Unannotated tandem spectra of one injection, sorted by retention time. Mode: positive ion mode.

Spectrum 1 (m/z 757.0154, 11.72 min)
117.0909: 66
147.1033: 53
157.1000: 47
161.1145: 51
175.1314: 54
179.1171: 67
205.1482: 47
207.1339: 47
219.1580: 51
230.1496: 44
233.1762: 50
244.1663: 49
273.1827: 44
357.2272: 49
424.7697: 47
433.2745: 73
489.3170: 66
491.3191: 76
492.3256: 45
549.3604: 92
561.3540: 73
607.4084: 100
613.4192: 50
621.4231: 100
651.4327: 47
681.4392: 50
695.4572: 69
709.4707: 69
721.4743: 55
723.4788: 44
736.4966: 89
737.4932: 46
753.5240: 78
755.5132: 81
757.0221: 99

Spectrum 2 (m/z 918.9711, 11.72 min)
101.0616: 43
115.0766: 36
117.0918: 75
157.1052: 36
161.1186: 40
173.1165: 29
175.1354: 34
201.1476: 27
219.1588: 28
233.1800: 51
255.1540: 28
375.2315: 46
447.2914: 48
450.3120: 28
491.3170: 45
505.3297: 41
593.3932: 28
621.4178: 27
622.4183: 30
651.4338: 26
665.4424: 70
695.4515: 28
709.4750: 38
723.4901: 41
737.5027: 26
767.5134: 31
768.5154: 26
781.5255: 46
884.6309: 28
891.5970: 35
891.9446: 26
913.6286: 31
916.6488: 28
916.9936: 67
917.3099: 28
918.9731: 100

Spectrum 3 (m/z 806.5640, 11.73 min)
117.0915: 60
161.1176: 53
173.1180: 90
175.1338: 58
233.1747: 46
389.2478: 73
410.2546: 40
447.2969: 60
491.3134: 51
504.3253: 60
505.3311: 74
548.3519: 40
549.3639: 43
563.3704: 96
580.3625: 38
607.4000: 62
621.4237: 62
651.4291: 68
666.4570: 38
679.4570: 44
695.4502: 42
709.4678: 69
710.4719: 45
723.4869: 40
737.4986: 66
753.4951: 55
767.5117: 52
803.5523: 42
803.7873: 53
803.8765: 100
804.2938: 43
804.5429: 92
806.5634: 84

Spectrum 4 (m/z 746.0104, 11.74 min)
117.0919: 13
161.1172: 18
179.1158: 13
375.2338: 12
389.2515: 11
447.2942: 19
477.3114: 15
491.3222: 20
505.3327: 20
535.3453: 15
549.3596: 27
562.3752: 13
563.3741: 19
591.8938: 14
593.3903: 18
607.4044: 27
619.4020: 11
621.4180: 16
651.4282: 30
652.4299: 13
665.4429: 28
677.4467: 11
679.4628: 15
695.4550: 22
709.4745: 22
721.4654: 11
723.4910: 18
737.5040: 15
740.2584: 13
740.7631: 13
741.7549: 19
742.0041: 22
742.2511: 11
742.5070: 11
743.7465: 14
746.0108: 100

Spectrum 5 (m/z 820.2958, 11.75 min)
117.0916: 19
147.1029: 11
157.1038: 20
161.1175: 15
175.1332: 13
201.1311: 11
215.1462: 11
371.2358: 10
389.2512: 16
433.2816: 13
447.2922: 18
505.3353: 22
563.3743: 19
607.4022: 18
621.4194: 13
622.4238: 11
651.4312: 13
665.4435: 12
666.4485: 14
679.4589: 12
710.4728: 12
735.4945: 13
737.5076: 10
753.4964: 11
781.5289: 11
784.0206: 13
784.2682: 16
814.5779: 11
816.5711: 11
817.5555: 12
817.8207: 13
818.2211: 12
818.2991: 10
818.5479: 14
820.3005: 100

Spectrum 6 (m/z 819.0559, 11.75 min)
115.0773: 34
117.0911: 67
173.1177: 35
175.1324: 53
233.1777: 36
313.2009: 44
389.2521: 52
447.2961: 39
489.3212: 41
491.3158: 83
505.3359: 62
519.3237: 36
549.3608: 34
563.3746: 69
607.4052: 46
621.4154: 67
651.4236: 37
665.4447: 36
666.4504: 34
677.4514: 39
679.4653: 100
709.4698: 37
723.4891: 53
735.4886: 35
737.5033: 48
739.4708: 42
753.4985: 37
767.5069: 42
781.5356: 49
794.5388: 48
797.5180: 36
798.5361: 35
817.2350: 37
817.5063: 53
819.0559: 85

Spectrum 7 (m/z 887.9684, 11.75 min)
115.0764: 44
117.0926: 75
157.1065: 31
157.1219: 33
173.1185: 34
175.1323: 64
233.1758: 54
389.2513: 47
447.2937: 52
491.3176: 45
505.3362: 63
549.3605: 60
563.3760: 66
607.4048: 88
621.4180: 65
651.4328: 36
665.4477: 54
666.4495: 26
677.4456: 26
679.4595: 78
709.4751: 35
723.4868: 71
737.5032: 49
767.5151: 37
768.5205: 31
781.5325: 61
825.5585: 32
839.5688: 47
883.6127: 56
883.9484: 28
884.2808: 27
884.6042: 40
884.9548: 40
885.2826: 58
886.2643: 88
887.9675: 100

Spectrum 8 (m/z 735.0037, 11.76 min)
115.0769: 63
117.0901: 52
157.1020: 38
161.1183: 73
173.1197: 32
175.1311: 36
208.1375: 37
215.1422: 44
233.1741: 61
346.2395: 29
389.2543: 56
398.9349: 30
433.2758: 32
438.2939: 34
459.2885: 44
491.3211: 30
533.3459: 32
549.3590: 61
563.3724: 62
593.3876: 71
607.4033: 57
620.3983: 35
621.4191: 75
648.4178: 33
651.4323: 52
665.4445: 71
709.4695: 100
721.7319: 38
721.9830: 34
723.4817: 40
730.9976: 30
731.7638: 35
732.7363: 64
732.9871: 61
733.2529: 63
734.9957: 32

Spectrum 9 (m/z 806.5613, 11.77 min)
117.0902: 77
147.1020: 54
161.1176: 93
173.1170: 57
175.1332: 93
186.1269: 44
233.1752: 52
433.2774: 45
491.3163: 65
498.3202: 44
505.3334: 73
533.8527: 52
549.3621: 74
555.3596: 48
563.3802: 47
593.3898: 57
621.4147: 52
637.4100: 44
651.4340: 42
665.4411: 70
679.4617: 54
695.4592: 43
723.4899: 48
753.4927: 91
767.5068: 45
795.5494: 45
802.5411: 50
803.5458: 72
803.8767: 71
804.0484: 44
804.2104: 63
804.5460: 65
806.5623: 100

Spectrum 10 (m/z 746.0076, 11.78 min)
150.0946: 12
161.1184: 13
175.1327: 13
375.2321: 16
389.2485: 15
447.2918: 21
491.3195: 14
504.3260: 12
505.3314: 29
549.3599: 23
555.3658: 13
561.3566: 20
563.3780: 22
579.3739: 14
593.3839: 13
607.4012: 24
608.4075: 19
621.4138: 16
651.4254: 22
665.4438: 27
679.4605: 13
695.4571: 15
709.4720: 27
723.4881: 23
724.4921: 12
740.2599: 14
741.5020: 17
741.7474: 23
742.0031: 16
742.2540: 19
742.4993: 17
743.4955: 16
743.9854: 18
746.0081: 100

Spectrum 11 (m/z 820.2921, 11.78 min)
97.0645: 18
115.0741: 13
117.0943: 22
161.1194: 15
173.1159: 13
175.1324: 25
388.2420: 13
389.2561: 16
433.2783: 20
447.2924: 13
491.3161: 21
505.3358: 15
531.3520: 13
563.3726: 17
564.3653: 14
593.3863: 14
607.4015: 39
621.4116: 22
651.4237: 13
657.4288: 20
665.4483: 21
679.4557: 31
695.4452: 15
783.5150: 19
783.7734: 14
794.5214: 18
811.5334: 25
815.0612: 13
817.5134: 14
817.8226: 26
818.2173: 26
818.5507: 26
820.2943: 100

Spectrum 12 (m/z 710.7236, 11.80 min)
173.1151: 4
175.1326: 4
179.1139: 4
208.1349: 4
219.1597: 4
233.1749: 4
324.2205: 4
375.2360: 5
389.2503: 7
433.2754: 7
446.2842: 4
447.2930: 9
489.3175: 5
491.3164: 9
505.3323: 7
535.3472: 4
540.3632: 4
549.3636: 12
550.3664: 4
561.3605: 5
563.3789: 11
564.3787: 4
593.3878: 10
607.4003: 9
608.4056: 6
621.4174: 6
651.4303: 8
665.4464: 10
666.4419: 4
679.4573: 5
695.4545: 4
704.9746: 6
705.2233: 5
705.4753: 8
707.2153: 4
710.7249: 100

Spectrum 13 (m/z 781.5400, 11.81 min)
103.0755: 75
115.0742: 84
117.0898: 46
143.1052: 40
161.1171: 47
172.1072: 41
175.1325: 51
233.1785: 49
389.2507: 36
433.2778: 50
447.2929: 52
475.3093: 47
477.3060: 45
491.3190: 72
497.3161: 39
510.3259: 40
535.3434: 59
549.3597: 60
555.3599: 40
563.3723: 39
591.3932: 59
593.3829: 54
606.3903: 36
607.3990: 88
614.4132: 38
651.4307: 100
665.4497: 72
695.4589: 42
709.4664: 75
710.4770: 38
721.4710: 42
723.4866: 85
767.5116: 51
778.2851: 49
778.7753: 50
781.5320: 97

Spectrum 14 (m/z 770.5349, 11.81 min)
113.0593: 58
115.0748: 75
117.0907: 52
147.1034: 41
161.1148: 48
173.1162: 44
175.1325: 42
179.1151: 40
299.1780: 42
313.2010: 58
389.2471: 48
447.2931: 65
477.3041: 39
491.3202: 62
503.3210: 52
533.3448: 56
549.3602: 49
555.3682: 42
593.3892: 86
607.3995: 80
637.4122: 42
651.4244: 100
665.4424: 67
666.4513: 48
695.4581: 45
709.4741: 55
722.4889: 39
723.4849: 60
737.4916: 52
758.2488: 53
767.2603: 52
767.5132: 93
768.0172: 44
768.2799: 41
769.0141: 57
770.5355: 39

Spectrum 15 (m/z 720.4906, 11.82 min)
115.0778: 33
117.0919: 48
133.0856: 34
173.1161: 34
175.1348: 51
215.1447: 31
230.1464: 57
237.1562: 35
244.1652: 30
295.7027: 32
302.1924: 32
389.2542: 50
433.2802: 66
447.2951: 52
463.2864: 30
477.3025: 39
491.3223: 71
492.3317: 39
504.3258: 33
505.3325: 47
511.3291: 30
535.3428: 44
549.3629: 42
563.3766: 48
579.3729: 35
607.4026: 67
621.4186: 47
647.9232: 30
651.4305: 37
652.4313: 38
665.4456: 59
679.4690: 46
695.4536: 30
709.4716: 50
717.9846: 29
720.4929: 100

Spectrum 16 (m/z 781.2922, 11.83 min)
103.0768: 45
115.0754: 60
117.0917: 44
173.1174: 36
179.1165: 51
208.1382: 45
233.1713: 41
433.2787: 55
447.2902: 57
475.3051: 35
491.3182: 60
505.3346: 51
519.3289: 42
526.3357: 42
549.3616: 74
550.3640: 45
563.3789: 54
584.8916: 36
593.3848: 71
607.4058: 63
621.4127: 50
628.4086: 35
637.4077: 45
651.4321: 46
665.4436: 57
681.4428: 43
709.4673: 100
723.4857: 42
747.2547: 40
753.5024: 54
754.5015: 39
767.5168: 37
777.0296: 45
777.2853: 44
778.2686: 36
781.3013: 65

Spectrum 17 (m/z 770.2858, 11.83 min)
101.0595: 32
147.1003: 41
161.1177: 41
175.1346: 41
179.1151: 33
389.2474: 57
424.2731: 33
433.2798: 42
447.2924: 32
453.2915: 34
475.3018: 43
491.3182: 59
504.3277: 32
505.3323: 66
526.3439: 30
535.3460: 47
549.3630: 100
555.3709: 37
563.3737: 70
593.3890: 45
594.3892: 43
607.4006: 83
621.4188: 34
651.4236: 59
665.4437: 55
666.4492: 32
709.4733: 64
723.4828: 55
724.4834: 31
753.5005: 42
766.2747: 41
767.5162: 70
768.5118: 29
768.7752: 30
770.2865: 80

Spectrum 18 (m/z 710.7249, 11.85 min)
117.0901: 4
175.1331: 5
186.1216: 4
389.2497: 6
424.2699: 4
433.2769: 7
447.2929: 12
453.2931: 5
477.3064: 4
481.3049: 4
491.3182: 11
503.3191: 4
505.3358: 8
511.8281: 5
517.3332: 4
533.3395: 5
535.3391: 7
549.3611: 13
550.3640: 6
563.3775: 10
564.3792: 4
568.3661: 5
569.3690: 4
593.3864: 5
604.3987: 4
605.3973: 6
607.4069: 11
621.4161: 9
651.4309: 8
665.4431: 10
666.4458: 5
679.4607: 7
705.2253: 6
705.4789: 10
708.4922: 4
710.7277: 100

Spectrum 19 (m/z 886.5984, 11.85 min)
115.0752: 76
117.0909: 87
157.1205: 35
161.1180: 70
175.1329: 100
219.1603: 48
233.1739: 66
331.2072: 37
389.2508: 68
433.2764: 67
447.2919: 69
491.3186: 79
505.3336: 85
549.3598: 93
563.3758: 90
607.4048: 100
621.4186: 92
651.4325: 34
665.4464: 85
679.4601: 79
709.4732: 55
723.4853: 87
737.5002: 70
767.5111: 54
781.5229: 74
795.5419: 46
837.5470: 36
839.5694: 64
840.5830: 34
882.6075: 44
883.6066: 63
883.9460: 55
884.2770: 43
884.6107: 65
884.9466: 65
886.5965: 99

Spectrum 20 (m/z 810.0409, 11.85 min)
161.1155: 16
173.1170: 20
175.1315: 17
208.1351: 19
419.2648: 17
447.2895: 18
491.3218: 20
505.3320: 25
549.3565: 23
562.3645: 18
563.3782: 15
593.3862: 20
607.4019: 23
621.4181: 17
651.4253: 23
665.4440: 16
679.4597: 23
695.4518: 15
709.4694: 24
724.4880: 15
737.4985: 17
767.5139: 18
772.5256: 16
772.7610: 15
773.0197: 17
804.0440: 16
806.5612: 33
806.8209: 17
806.8970: 17
807.2295: 29
807.5676: 34
807.8035: 45
808.0496: 50
808.2175: 100
808.3002: 64
810.0394: 64

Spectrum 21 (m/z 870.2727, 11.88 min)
115.0751: 14
117.0911: 28
157.1000: 17
175.1315: 17
179.1169: 20
186.1245: 23
231.1564: 17
389.2517: 17
433.2778: 19
447.2959: 26
491.3172: 23
505.3429: 26
533.2547: 22
561.3615: 12
563.3717: 18
564.3800: 14
592.2717: 16
593.2763: 100
593.3994: 14
594.2805: 55
594.3832: 13
607.4029: 15
621.4215: 20
622.4227: 14
665.4419: 30
679.4653: 18
709.4650: 18
723.4838: 22
767.5305: 19
768.5154: 14
781.5414: 17
864.2684: 17
867.2516: 17
867.5774: 15
868.6107: 36
870.2737: 87

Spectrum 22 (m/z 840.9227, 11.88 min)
103.0758: 36
117.0924: 51
157.1048: 57
161.1198: 27
173.1161: 42
175.1317: 32
215.1465: 30
233.1758: 33
331.2050: 33
344.2136: 30
389.2524: 38
390.2505: 30
447.2924: 31
505.3336: 59
535.3472: 27
563.3761: 43
607.4042: 73
621.4156: 31
622.4178: 52
651.4351: 58
652.4380: 27
665.4465: 41
679.4578: 56
710.4815: 26
736.4932: 30
781.5257: 36
782.5378: 26
795.5475: 29
796.5403: 34
837.5663: 68
837.8979: 71
838.2370: 66
838.5789: 64
838.9006: 50
839.2681: 47
840.9232: 100

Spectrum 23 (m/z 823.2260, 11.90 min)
115.0767: 10
117.0909: 12
175.1328: 10
233.1764: 10
291.2209: 8
447.2927: 15
549.3602: 11
607.4021: 14
619.3962: 8
621.4180: 11
651.4194: 12
665.4419: 9
713.9697: 9
723.4958: 10
724.4966: 8
737.5032: 10
739.4904: 9
783.5245: 12
783.7759: 8
784.0280: 16
784.2812: 10
809.0412: 8
809.3054: 11
809.5467: 12
809.7726: 12
819.5593: 20
820.0518: 16
820.1714: 8
820.2989: 47
820.5480: 36
820.7972: 37
821.0336: 19
821.2432: 23
821.4495: 11
821.5742: 27
823.2287: 100

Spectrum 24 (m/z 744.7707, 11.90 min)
97.0625: 50
117.0911: 77
161.1187: 59
175.1342: 72
179.1166: 44
208.1333: 49
219.1582: 50
266.1802: 43
389.2517: 65
419.2799: 47
433.2780: 49
446.2855: 47
447.2960: 59
491.3198: 62
505.3349: 57
535.3476: 46
549.3613: 96
555.3651: 60
563.3760: 54
577.3792: 45
607.4052: 90
608.4074: 54
619.4035: 50
621.4177: 100
651.4249: 86
652.4349: 45
665.4427: 88
679.4618: 44
709.4702: 63
723.4832: 66
737.5039: 50
741.5056: 49
741.7544: 78
742.0061: 78
742.2584: 46
744.7700: 59

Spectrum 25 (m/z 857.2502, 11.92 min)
117.0923: 7
161.1180: 3
175.1332: 5
233.1738: 4
331.2086: 5
375.2334: 3
389.2505: 7
433.2766: 8
447.2928: 9
448.2961: 4
491.3205: 6
505.3353: 9
549.3615: 5
563.3776: 9
607.4031: 8
619.3998: 4
621.4192: 13
651.4344: 4
665.4481: 8
666.4481: 5
679.4606: 8
680.4643: 3
723.4864: 9
724.4895: 4
735.4858: 3
737.5038: 7
738.5112: 3
781.5298: 3
839.5756: 4
853.5923: 4
853.9438: 4
854.2823: 6
854.6038: 5
855.2628: 21
855.5969: 31
857.2513: 100

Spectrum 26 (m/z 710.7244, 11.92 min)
117.0923: 8
161.1171: 4
173.1182: 4
175.1327: 4
375.2395: 5
389.2494: 5
424.2781: 4
433.2765: 9
447.2938: 7
491.3159: 8
504.3302: 4
505.3345: 16
517.3336: 5
517.8401: 4
535.3476: 7
546.3491: 4
549.3616: 15
550.3657: 5
562.3668: 6
563.3781: 9
607.3998: 12
608.4062: 4
621.4202: 8
626.9108: 5
651.4263: 7
665.4443: 11
666.4484: 5
677.4383: 6
679.4612: 9
705.2321: 7
705.4791: 10
705.7297: 7
707.4634: 5
707.7417: 4
708.4930: 8
710.7254: 100

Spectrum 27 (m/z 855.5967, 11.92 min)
117.0918: 19
157.1180: 6
161.1157: 6
173.1185: 8
175.1351: 12
186.1249: 9
219.1605: 6
233.1761: 9
389.2495: 14
433.2800: 10
447.2937: 20
491.3211: 15
505.3347: 18
506.3378: 8
549.3653: 9
563.3746: 18
607.3996: 14
621.4194: 20
651.4250: 6
665.4464: 20
679.4612: 28
709.4728: 9
723.4856: 8
724.4843: 10
737.5054: 17
781.5265: 12
795.5464: 12
850.2579: 7
851.5826: 8
852.2441: 12
852.5762: 11
852.9040: 19
853.6017: 15
853.9470: 30
855.5975: 100

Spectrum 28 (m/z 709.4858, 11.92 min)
117.0908: 31
157.1004: 17
157.1225: 19
175.1330: 25
186.1230: 19
219.1593: 17
233.1749: 26
237.1610: 17
295.1979: 20
389.2489: 32
433.2722: 21
447.2903: 42
482.3089: 21
491.3194: 41
505.3356: 36
506.3401: 17
510.3264: 18
511.3387: 17
549.3602: 52
563.3771: 39
591.3790: 19
593.3860: 35
607.4053: 33
608.4063: 23
619.4000: 17
621.4136: 25
651.4291: 49
665.4437: 53
704.9826: 18
705.2260: 30
705.4800: 27
705.7235: 25
705.9801: 21
707.2256: 24
707.4723: 28
709.4841: 100

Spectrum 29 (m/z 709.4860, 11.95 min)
115.0753: 20
173.1171: 29
175.1320: 17
186.1234: 25
237.1609: 20
311.2032: 17
433.2773: 27
446.2856: 17
447.2901: 43
491.3213: 37
504.3252: 23
505.3348: 59
506.3321: 19
511.3392: 18
535.3433: 25
539.3391: 17
549.3602: 59
550.3664: 18
563.3770: 41
593.3915: 44
607.4058: 40
608.4109: 19
621.4196: 44
622.4207: 22
651.4327: 34
665.4467: 40
679.4594: 30
703.9902: 18
704.2403: 18
704.9842: 23
705.2257: 37
705.4771: 29
705.7343: 22
706.4877: 24
707.2246: 17
709.4791: 100

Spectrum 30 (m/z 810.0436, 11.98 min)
115.0751: 27
117.0912: 16
147.1029: 19
233.1748: 15
389.2533: 16
417.2622: 24
447.2944: 23
468.3056: 16
491.3206: 17
535.3448: 20
563.3727: 20
577.3798: 15
593.3916: 20
607.4052: 15
637.4171: 19
651.4305: 22
652.4351: 17
665.4461: 22
695.4535: 25
709.4743: 21
710.4768: 16
753.4900: 16
767.5157: 22
768.5145: 15
772.7698: 16
797.5453: 16
806.5551: 29
806.9003: 16
807.2338: 25
807.5662: 20
807.8042: 53
807.9094: 19
808.0562: 69
808.2223: 99
808.3064: 100
810.0444: 53

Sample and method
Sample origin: Cyanobacteria
Mass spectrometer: maXis
Study: Cyanobacteria Plate 32 33 34
Tags: cyanobacterial extracts
